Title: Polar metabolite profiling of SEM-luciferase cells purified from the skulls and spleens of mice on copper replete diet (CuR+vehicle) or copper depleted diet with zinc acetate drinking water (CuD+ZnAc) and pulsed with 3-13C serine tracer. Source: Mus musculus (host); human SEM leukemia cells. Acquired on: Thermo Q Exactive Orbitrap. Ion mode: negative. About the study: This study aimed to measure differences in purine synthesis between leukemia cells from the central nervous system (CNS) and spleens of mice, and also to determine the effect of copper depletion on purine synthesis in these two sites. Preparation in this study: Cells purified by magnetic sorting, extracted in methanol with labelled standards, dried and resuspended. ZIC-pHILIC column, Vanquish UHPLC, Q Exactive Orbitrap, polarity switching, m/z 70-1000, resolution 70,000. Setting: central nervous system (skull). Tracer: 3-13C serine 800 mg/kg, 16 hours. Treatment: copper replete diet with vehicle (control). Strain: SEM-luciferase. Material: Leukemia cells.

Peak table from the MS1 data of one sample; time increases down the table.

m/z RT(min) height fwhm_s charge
219.052 9.22 4.8e5 7 -
661.094 9.22 4.5e5 7 -
511.076 9.22 4.5e5 13 -
124.023 9.22 3.2e5 7 -
448.006 9.24 2.4e6 15 -
499.062 9.24 2.2e6 14 1
265.057 9.24 1.8e6 15 -
529.085 9.24 1.8e6 15 -
186.953 9.24 1.2e6 13 -
523.078 9.24 9.7e5 13 -
325.034 9.24 8.7e5 15 -
125.047 9.24 6.4e5 17 -
801.121 9.24 5.5e5 11 -
350.997 9.24 4.6e5 16 -
236.078 9.24 4.6e5 16 -
396.973 9.24 4.0e5 7 -
187.098 9.24 3.8e5 63 -
138.981 9.24 3.5e5 7 -
387.069 9.24 3.4e5 24 -
106.508 9.24 3.3e5 7 -
551.038 9.24 3.2e5 6 -
853.059 9.26 3.9e6 11 1
609.088 9.26 1.2e6 24 -
280.024 9.26 9.6e5 14 -
345.012 9.26 7.8e5 9 -
914.135 9.26 6.4e5 10 -
231.957 9.26 5.5e5 17 -
327.035 9.26 4.0e5 18 -
431.064 9.26 3.6e5 9 -
172.998 9.28 4.1e6 10 -
173.996 9.28 1.7e6 14 -
679.133 9.28 1.0e6 15 -
640.035 9.28 1.0e6 15 -
212.508 9.28 9.9e5 13 -
774.039 9.28 6.1e5 11 -
377.018 9.28 4.9e5 19 -
258.016 9.28 2.9e5 6 -
348.999 9.30 3.1e6 14 -
80.965 9.30 3.0e6 19 -
750.065 9.30 2.2e6 10 1
